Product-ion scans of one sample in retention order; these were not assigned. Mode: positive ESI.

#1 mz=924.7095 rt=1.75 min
923.0044   27
922.0068   100
804.3215   5
791.0126   6
789.9877   15
678.9643   7
677.9744   10
565.9585   11
512.8431   5
454.9449   7
411.9287   5
321.9393   8
210.2188   5
155.0039   6

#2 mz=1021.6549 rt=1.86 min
945.0036   37
944.2156   14
943.9958   100
921.9951   25
902.6324   16
858.6757   18
810.0959   35
805.7626   21
748.8136   23
719.9704   9
609.6821   27
606.1392   24
597.4680   7
350.1432   16

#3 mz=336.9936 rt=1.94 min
300.8940   83
225.4444   100
158.9488   80

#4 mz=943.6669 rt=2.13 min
902.0041   67
772.7524   92
761.9246   86
686.7294   28
667.7114   64
667.3823   64
616.9914   94
613.3138   61
565.1712   75
561.5009   56
426.8714   100
319.2384   72
261.1360   61
250.8856   58

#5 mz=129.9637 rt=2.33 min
116.9352   100

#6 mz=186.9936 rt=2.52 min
144.9536   45
123.0061   37
118.9651   100
102.9582   22
100.9567   25

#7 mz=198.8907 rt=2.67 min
174.9767   81
168.9342   39
156.0810   15
142.9499   41
138.9509   100
96.9398   46

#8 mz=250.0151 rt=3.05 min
233.0738   68
179.9068   33
175.0916   36
174.0892   72
161.0846   75
160.0753   100
156.0848   50
148.0768   74
147.0624   33
132.0463   31
120.0876   32
117.0579   31
107.0675   30
96.1204   44

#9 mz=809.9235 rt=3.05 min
623.8212   24
569.8496   24
564.1241   25
562.1143   36
561.1016   27
538.8640   29
464.8568   24
314.0185   65
313.0269   24
312.0239   100
286.9050   26
278.0477   21
269.8618   27
185.0525   24

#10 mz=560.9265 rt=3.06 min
439.1789   51
404.7821   37
351.9171   42
324.8450   37
315.8648   49
314.0176   56
312.0330   100
311.9753   43
295.1656   49
278.0377   45
272.0897   43
256.9934   41
186.8818   43
167.1128   44

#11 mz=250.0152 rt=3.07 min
234.9495   14
233.0730   83
232.9100   15
174.0893   29
172.0752   23
162.8972   14
161.0784   23
160.0758   100
159.0616   19
154.0686   14
148.0780   16
146.0610   28
132.0435   23
117.0559   14

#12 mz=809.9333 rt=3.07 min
563.1048   31
377.9187   22
355.9351   23
315.0144   37
314.0171   85
313.0249   28
312.0227   100
295.9872   21
291.0227   24
280.0257   20
271.1813   21
203.0580   25
125.8945   21
107.9674   26

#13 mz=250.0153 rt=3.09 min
235.0656   27
233.0751   94
187.0862   27
174.0918   99
162.0948   27
161.0826   28
160.0753   100
159.0240   20
155.0741   26
148.0761   46
146.0946   26
134.0608   28
133.0520   33
117.0556   26

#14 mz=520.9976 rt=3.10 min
480.2595   17
436.7764   17
387.4303   25
378.0351   15
345.9064   23
326.6740   25
300.0244   20
272.0804   100
262.8916   21
254.0447   16
241.0814   20
238.0917   23
233.8162   17
229.9159   16

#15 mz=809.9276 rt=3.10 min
562.1169   16
561.1249   30
470.9969   16
316.0202   14
314.0200   66
312.0219   100
302.9098   15
298.3169   14
283.3466   14
278.0390   25
264.8573   20
263.8671   16
213.0999   14
120.9881   14

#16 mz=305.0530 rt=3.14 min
294.9609   39
242.8956   100
177.0169   61
157.0823   91
101.9489   89

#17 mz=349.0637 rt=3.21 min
300.3743   10
258.9405   51
238.8922   96
232.0513   96
211.1808   100
197.9852   24
121.0669   47
119.0844   71
115.0512   88
112.9983   100
112.0756   78
99.0955   69
96.1157   10

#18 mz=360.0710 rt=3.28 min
261.0778   18
256.1659   20
229.1569   75
224.0597   17
209.1640   22
185.0662   27
168.0998   18
167.0802   18
157.0247   23
154.0538   19
130.0870   20
112.0769   100
104.0576   17
98.9766   18

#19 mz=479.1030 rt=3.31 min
461.2600   40
431.2575   65
316.2580   55
305.9935   44
292.0967   33
281.0563   34
247.1293   42
213.1435   39
211.1387   49
162.0069   49
121.0657   100
113.0829   38
112.0777   38
101.9489   49

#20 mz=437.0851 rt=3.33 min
434.3754   47
384.8724   56
350.8618   53
311.6700   76
290.0966   67
287.1212   71
272.9805   62
270.9455   71
201.9422   62
185.9063   100
162.9735   67
130.9693   56

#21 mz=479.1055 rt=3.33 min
348.2264   67
341.2323   52
297.1698   49
282.8877   42
274.8845   41
266.1869   41
192.1259   57
122.0653   84
121.0638   100
119.0237   41
112.0734   66
106.0527   46
104.0638   51
104.0496   49

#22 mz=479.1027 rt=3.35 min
441.1169   47
413.3079   36
373.8210   37
342.1887   47
310.8623   51
283.9464   49
234.8977   41
220.8035   46
185.9472   41
183.1624   45
125.0274   48
121.0665   100
112.9517   39
112.0780   51

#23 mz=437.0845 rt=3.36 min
435.2966   96
421.1581   89
343.2535   71
331.2112   69
326.1021   67
316.8670   71
279.1941   84
277.0798   60
261.8244   58
251.8920   73
248.9724   96
212.9284   73
152.0815   100
125.1520   91

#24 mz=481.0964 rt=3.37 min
479.2463   61
398.4290   47
367.4453   42
350.2321   47
348.2358   51
281.0096   53
266.2031   49
237.1646   60
237.0869   54
183.1490   45
156.9452   52
148.8978   44
121.0651   100
112.0754   85

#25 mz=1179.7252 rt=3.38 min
957.6551   19
944.0186   20
901.6747   24
778.6553   30
750.8290   20
715.7833   21
647.7285   24
548.0887   26
265.1650   25
260.1718   21
260.1368   21
259.3058   23
259.1423   100
137.8611   22

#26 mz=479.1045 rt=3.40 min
476.3247   23
432.2750   36
431.2370   24
419.2082   23
354.9222   33
348.2296   37
305.0439   29
249.9155   32
213.8541   42
211.1405   24
183.1474   48
121.0631   100
112.0776   64
106.0425   23

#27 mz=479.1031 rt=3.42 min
358.8583   22
314.1856   46
285.0002   22
280.9725   20
212.1593   20
181.1449   22
178.0908   19
169.0920   24
136.0790   28
135.0756   22
122.0703   21
121.0655   100
113.0828   24
112.0754   40

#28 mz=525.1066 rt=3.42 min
477.7932   87
430.8603   93
368.8731   86
361.1656   73
325.6922   73
323.8307   62
319.8817   66
301.9091   100
295.7884   68
261.1258   66
239.0858   86
234.1447   75
174.1369   84
172.1179   91

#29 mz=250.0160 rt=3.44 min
233.0736   86
216.9371   42
213.0442   38
205.0730   38
198.9269   44
191.1254   40
188.0916   40
160.0810   42
148.0789   100
132.0411   51
131.0031   47
120.9506   41
109.0496   47
106.0300   54

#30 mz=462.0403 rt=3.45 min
448.1750   61
418.1629   51
341.2426   57
339.1318   50
328.2183   50
313.2102   54
312.1354   77
307.0486   53
275.0898   70
216.1130   100
213.0965   54
212.0925   54
211.0880   59
198.8876   53

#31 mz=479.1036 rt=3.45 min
431.2731   23
429.2997   25
360.2203   24
358.8052   25
294.1781   27
238.1571   22
237.1662   23
232.9552   27
211.1440   84
176.1306   24
136.0766   20
121.0653   100
112.0737   27
104.0561   24

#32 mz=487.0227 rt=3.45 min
392.8346   13
361.8313   16
350.4213   18
343.3820   12
318.0863   13
299.0729   16
298.0761   29
297.0781   100
281.1525   18
247.0975   16
239.1040   23
238.0899   27
215.0826   15
213.1010   14

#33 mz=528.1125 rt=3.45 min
526.2850   30
525.8636   28
525.2760   100
402.8541   29
348.8694   30
310.1638   47
292.8585   38
256.1102   38
236.9271   30
185.1021   59
183.0947   43
174.1241   26
140.0520   29
101.0044   30

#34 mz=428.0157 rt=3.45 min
296.1342   7
251.1017   14
250.0993   62
235.0706   10
234.0828   15
233.1238   6
233.0748   100
191.1138   10
174.0920   22
174.0475   7
161.0848   9
160.0751   17
137.0575   14
112.0248   6

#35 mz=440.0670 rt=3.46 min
332.8680   40
293.2571   37
274.1255   40
273.1265   100
255.9194   48
250.1069   42
245.1257   92
233.7518   38
191.1175   42
172.0750   36
169.0582   47
151.0768   40
148.0802   71
136.0514   37

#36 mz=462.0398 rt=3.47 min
447.1774   100
425.1536   59
418.1855   69
399.2316   63
335.2292   55
312.1305   56
296.0961   56
295.1030   63
272.1063   63
267.1128   63
229.0684   64
216.1300   59
211.0873   95
136.0558   59

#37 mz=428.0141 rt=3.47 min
251.1039   16
250.1001   100
234.0755   22
233.0756   68
227.9883   11
218.9503   11
197.9122   10
191.1163   16
174.0893   16
160.0755   17
159.0740   9
154.8650   10
137.0559   10
134.0667   9

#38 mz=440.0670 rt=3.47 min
359.8922   13
275.1363   10
273.1236   100
246.1285   11
245.1266   36
227.1236   11
191.1212   27
167.0563   10
151.0774   35
137.0572   11
136.0520   16
135.0432   13
128.0880   10
119.0496   10

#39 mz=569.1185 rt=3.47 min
566.3206   63
548.2280   58
398.8380   74
350.1871   45
348.8885   82
346.8876   66
322.9647   47
306.0490   55
290.1371   65
288.9551   100
271.1485   66
269.1008   81
233.9560   61
182.7773   55

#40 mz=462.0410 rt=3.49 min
447.1620   100
433.1447   64
432.1511   55
404.1584   73
383.4294   42
339.1182   70
317.7431   44
312.1343   54
267.1096   66
230.0815   93
220.1477   38
213.0988   53
212.0937   90
151.0795   40

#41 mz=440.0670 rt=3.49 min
274.1245   36
273.1234   100
246.1319   18
245.1274   61
206.9022   9
191.1198   28
183.1060   8
152.0843   8
151.0753   19
148.0709   14
136.0543   28
135.0420   13
131.1038   8
108.8526   8

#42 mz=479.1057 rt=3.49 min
358.9948   23
353.8434   16
348.2191   30
342.1855   21
329.0888   20
311.2118   27
294.1661   17
211.1470   37
211.0509   20
187.0673   22
183.1474   21
167.1235   16
147.0193   16
121.0655   100

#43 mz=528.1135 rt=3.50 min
525.3040   76
479.1395   100
465.8755   76
401.1952   89
375.1579   73
350.0313   71
342.8411   73
282.1654   75
264.8963   84
213.1001   69
196.9757   84
186.1293   78
182.1028   75
174.1335   89

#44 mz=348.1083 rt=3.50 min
346.2435   16
291.8929   37
264.8898   34
207.0597   37
177.0118   28
121.0672   100
120.8897   33
112.0750   55

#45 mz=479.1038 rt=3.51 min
389.0699   20
349.2310   42
330.9981   21
266.1829   22
261.8893   21
211.1422   29
195.1422   21
193.1344   23
167.0747   26
164.9769   26
122.0744   22
121.0665   100
112.0757   83
104.0530   22

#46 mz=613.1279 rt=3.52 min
610.4244   96
594.3101   67
525.2952   83
481.8621   54
472.6662   90
462.1887   54
456.4942   90
450.5307   94
449.1462   65
432.8177   100
345.1816   88
292.9822   77
242.8773   81
203.1180   100

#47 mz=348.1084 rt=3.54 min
323.2089   10
287.0577   12
247.8844   12
233.0138   12
211.1466   20
156.9679   10
123.0725   8
122.0722   21
121.0656   100
113.0789   10
113.0556   9
112.0766   76
111.8568   8
96.0544   10

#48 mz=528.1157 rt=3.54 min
393.8703   56
345.0154   43
325.9124   38
310.1541   100
282.1513   75
252.9265   46
211.0887   41
186.1078   43
185.1035   95
174.1244   56
125.9819   53
124.0770   40
113.0345   55
103.0190   41

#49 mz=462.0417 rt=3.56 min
447.1740   55
432.1537   26
418.1718   29
404.1650   65
339.1355   23
325.1437   22
312.1291   48
295.1030   25
269.1266   25
268.1196   53
267.1113   72
230.0801   32
212.0902   57
211.0844   100

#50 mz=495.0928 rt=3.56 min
432.2683   25
431.2615   68
427.0403   13
294.1734   17
288.9591   12
267.1938   12
266.1862   46
238.1527   23
196.0802   18
167.0798   11
136.0701   11
123.0724   11
121.0654   100
100.9287   10

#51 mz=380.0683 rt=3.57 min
340.2444   24
333.2068   18
331.2226   60
311.2027   26
250.1678   34
250.0857   41
249.1598   30
223.0067   34
122.0677   10
121.0640   100
102.9886   22

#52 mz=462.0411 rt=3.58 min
447.1798   100
433.1453   31
432.1495   62
418.1732   52
313.1317   42
312.1337   57
295.1032   42
268.1166   70
267.1073   59
230.0767   35
213.0899   48
212.0911   90
211.0836   74
168.0408   32

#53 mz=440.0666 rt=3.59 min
274.1248   16
273.1230   100
250.1135   7
246.1296   20
245.1284   53
192.1218   6
191.1196   25
189.1028   5
160.0732   7
151.0753   31
148.0739   9
137.0553   6
136.0516   39
135.0440   14

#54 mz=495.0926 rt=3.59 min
432.2682   26
431.2682   100
416.6936   22
348.2242   30
295.1406   24
294.1890   37
267.1813   19
266.1877   64
248.7998   21
238.1507   30
181.1318   33
167.1131   27
121.0662   74
112.0752   23

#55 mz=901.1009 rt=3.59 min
694.3019   11
648.8282   13
606.7854   11
503.2433   11
464.2079   16
463.2053   46
462.2642   12
462.1950   100
461.0293   17
448.1718   12
447.1653   17
410.0896   10
381.8096   11
194.2116   14

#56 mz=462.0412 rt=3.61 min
448.1908   23
447.1723   69
446.1660   35
432.1542   44
429.1672   30
404.1587   48
312.1315   77
295.1069   33
268.1160   43
267.1085   61
230.0787   30
213.0980   26
212.0867   75
211.0868   100

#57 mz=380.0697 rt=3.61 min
332.1926   10
300.8971   7
261.9630   7
252.8690   7
250.1676   17
249.1602   50
220.1268   8
179.8963   6
175.1366   8
141.1118   7
122.0672   21
121.0652   100
112.0743   23
104.0515   13

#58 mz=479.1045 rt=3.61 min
348.2332   47
315.1971   17
311.2134   23
266.1814   17
237.1618   17
211.1447   59
210.8975   22
194.1339   18
182.7962   17
173.0410   22
135.8772   18
122.0738   23
121.0659   100
112.0758   87

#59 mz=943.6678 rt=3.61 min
934.6552   24
812.5834   14
749.8367   20
535.6862   22
519.1090   16
491.9710   22
464.0639   23
463.1916   23
462.1976   100
460.2090   17
449.8966   20
447.8557   15
402.1958   20
152.0815   31

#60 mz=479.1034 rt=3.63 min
348.2307   11
326.4010   11
314.1935   17
296.3302   9
266.1839   12
237.1619   12
211.1447   30
183.1481   27
181.1397   14
122.0681   19
121.0645   100
112.0763   64
104.0545   12
96.0836   10

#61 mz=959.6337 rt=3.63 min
922.9863   28
828.6966   31
785.7365   29
610.6849   29
541.1687   53
524.1689   28
518.2303   28
501.2545   40
463.2589   30
462.2058   100
409.0468   54
262.2694   27
135.0088   47
129.9918   29

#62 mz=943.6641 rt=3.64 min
732.5692   58
678.7471   50
668.7921   41
667.9894   45
635.6847   38
606.0361   41
598.7675   42
589.1442   45
463.1957   45
462.1964   100
448.8972   40
447.9068   46
411.1709   41
257.1281   48

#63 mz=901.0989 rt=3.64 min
797.6476   10
780.7235   10
464.2018   18
463.2072   46
462.2003   100
461.0767   10
460.9998   10
451.3378   13
372.7026   13
334.8692   10
291.9916   12
250.0919   10
224.7726   16
107.9675   12

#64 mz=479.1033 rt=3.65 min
349.2390   17
348.2257   32
314.1866   15
266.1838   18
260.0632   12
212.1542   10
211.1489   16
210.9413   12
184.1553   11
183.1526   16
122.0722   10
121.0654   100
112.0759   48
104.0581   10

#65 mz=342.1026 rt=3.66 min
302.0865   42
291.8864   57
255.1566   46
241.0818   55
227.0793   38
211.1894   100
180.9045   54
112.0759   46
109.1455   5

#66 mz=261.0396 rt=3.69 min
257.0674   27
241.0814   48
233.7403   27
232.0789   43
229.0628   38
220.0702   50
217.0316   38
205.0570   36
192.0213   27
184.0499   32
182.0465   33
175.9965   29
137.0538   67
136.0516   100

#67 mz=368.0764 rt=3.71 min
347.9790   23
312.0149   26
302.2108   26
271.9919   24
241.9325   26
221.1648   22
185.1125   22
160.0725   30
159.1145   21
158.1014   23
132.0467   29
131.0446   26
122.0721   24
121.0632   100

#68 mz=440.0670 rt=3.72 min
275.1299   4
274.1272   15
273.1234   100
246.1325   10
245.1296   87
191.1183   21
160.0759   5
151.0759   19
137.0553   4
136.0525   42
135.0445   8

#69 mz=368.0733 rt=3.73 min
320.2171   19
314.0713   25
232.0758   20
227.0670   20
204.1232   24
203.1238   19
183.1491   23
164.0987   19
158.1000   50
135.1383   20
123.1254   19
122.0700   19
121.0666   100
121.0210   26

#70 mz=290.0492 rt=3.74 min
275.0732   39
274.1395   43
273.1195   100
246.1356   46
245.1244   40
243.0758   60
235.1421   46
230.0760   36
211.1464   57
191.1217   41
183.1518   48
149.0777   53
136.0538   38
121.0626   46

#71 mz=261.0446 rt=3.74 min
261.0482   17
251.0875   20
241.0887   16
232.0758   18
220.0711   32
212.0902   16
211.0683   18
201.0609   16
195.9185   17
152.0808   17
137.0002   17
136.0512   100
135.0486   18
98.0030   17

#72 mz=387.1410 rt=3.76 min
315.9715   21
231.8998   28
206.1355   13
205.1330   100
185.0907   11
178.1203   22
165.0202   11
163.1159   24
159.8130   22
150.8935   22
150.0293   28
138.1463   26
122.0368   19
95.8846   17

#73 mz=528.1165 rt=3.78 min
462.2820   42
462.1974   51
373.2133   37
339.0042   38
337.1489   36
310.1547   100
289.9509   41
282.1570   60
256.1171   36
239.0430   44
189.0513   41
174.1739   44
174.1260   91
144.0815   40

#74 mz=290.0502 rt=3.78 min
281.8075   22
274.1293   21
273.1254   26
245.1365   100
232.1059   21
192.9350   24
191.1207   29
174.2019   22
162.8947   21
162.0956   23
143.0048   27
142.1184   23
136.0536   17
121.0669   26

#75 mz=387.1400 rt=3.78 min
288.8336   20
282.9011   40
271.8242   31
246.1259   25
209.2101   22
206.1411   40
205.1307   100
184.9444   26
178.1266   33
165.0531   79
147.0481   31
122.0411   37
121.0603   26
105.0345   44

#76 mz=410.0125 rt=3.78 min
294.9336   21
267.1228   17
240.0842   24
233.0772   24
232.8979   19
191.1258   28
162.0601   20
161.0609   100
159.9816   21
148.0756   19
133.0823   23
133.0660   36
133.0019   18
127.1617   17

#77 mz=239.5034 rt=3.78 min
230.1150   58
203.9240   50
195.0278   63
189.1006   45
184.0523   57
174.9838   48
160.0054   48
158.0041   57
135.0456   42
133.9585   52
122.0697   42
121.0866   50
121.0647   100
108.0563   43

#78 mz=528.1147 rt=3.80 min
462.1867   49
432.1509   41
400.1977   49
337.2332   50
310.1525   100
283.1658   60
282.1601   78
235.1298   54
234.1298   39
220.1122   54
201.0721   37
186.1130   38
174.1275   66
144.0810   60

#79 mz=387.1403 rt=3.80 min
384.3339   43
298.0523   37
249.0919   39
241.0938   32
206.1318   41
205.1304   100
205.0844   35
196.1274   35
179.1200   38
178.1548   50
178.1194   41
176.9005   35
149.0780   33
100.9646   31

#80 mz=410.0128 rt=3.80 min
372.8676   22
261.0362   29
233.0793   23
228.0667   23
191.1210   40
162.0647   39
161.0608   100
146.0363   22
134.0715   38
133.0662   18
121.0669   18
119.0454   20
118.0400   19
104.0537   23

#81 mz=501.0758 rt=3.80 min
499.3363   49
497.1897   69
486.2492   98
482.2025   47
427.0193   58
393.2893   47
369.2009   91
316.8177   53
313.1547   100
298.0661   51
291.0365   49
235.0657   95
232.0787   84
131.0035   87

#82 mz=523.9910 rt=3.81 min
518.2254   33
511.1771   35
496.1789   34
496.1030   51
478.1674   52
423.0270   41
405.0712   45
345.1184   36
310.1616   37
279.0780   35
196.2389   40
174.1260   100
156.8007   42
130.9989   40

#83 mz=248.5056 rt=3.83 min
246.2261   36
241.0816   28
234.0510   26
225.0740   28
222.1485   30
220.0680   26
202.0725   43
184.0525   26
177.9342   26
160.0062   71
155.0338   32
137.0576   28
136.0541   100
135.0446   59

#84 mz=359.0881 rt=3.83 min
311.2101   20
247.0669   13
241.0877   17
228.1702   22
211.1404   27
210.1662   13
184.1578   15
183.1467   17
167.0823   12
127.0878   14
113.0776   15
112.0764   100
104.0537   14
99.0262   15

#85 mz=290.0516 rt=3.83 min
273.1242   100
246.1387   40
245.1279   66
241.0692   37
191.1190   75
183.0467   37
160.1479   32
160.0736   30
152.0374   30
151.0745   32
148.0751   46
146.0652   31
136.0607   29
101.1267   39

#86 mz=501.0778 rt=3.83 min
483.1864   62
482.1837   75
417.0596   75
410.0898   68
386.1661   61
344.6639   68
313.1372   73
306.1365   100
213.1000   62
197.9742   80
136.0468   71
122.0720   82
121.0623   80
102.0374   73

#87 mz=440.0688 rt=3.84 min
274.1276   15
273.1244   100
246.1320   9
245.1293   75
191.1178   20
160.0761   5
151.0759   27
137.0552   4
136.0525   46
135.0441   6

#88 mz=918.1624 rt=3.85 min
789.9877   15
677.9786   13
481.2649   13
480.2731   29
479.2679   100
478.1715   41
441.2180   16
440.2174   19
348.2293   39
274.1273   13
273.1226   64
237.1588   13
151.0758   18
121.0657   32

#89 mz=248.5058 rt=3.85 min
243.0755   76
230.0637   60
229.0565   71
222.0474   53
214.7562   57
197.0566   61
191.1230   56
186.9746   53
185.0582   87
151.0426   59
146.0627   53
137.0583   61
136.0513   73
135.0406   100

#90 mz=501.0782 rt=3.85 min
498.7350   91
452.1283   71
449.2552   67
383.4446   65
367.1021   100
337.1380   79
311.2029   65
246.1166   81
242.0681   86
201.1172   78
141.8244   78
123.0767   67
121.0625   79
103.0349   71

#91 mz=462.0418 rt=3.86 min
447.1761   48
446.1708   36
432.1540   52
418.1626   27
404.1571   37
312.1335   62
269.1309   24
268.1189   32
267.1095   81
230.0788   28
229.0939   24
212.0908   100
211.0848   64
168.0387   24

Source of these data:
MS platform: maXis
Method: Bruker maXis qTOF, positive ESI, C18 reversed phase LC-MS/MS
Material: natural product library compound MLS001049018
Run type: standard
Data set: NIH Natural Products Library
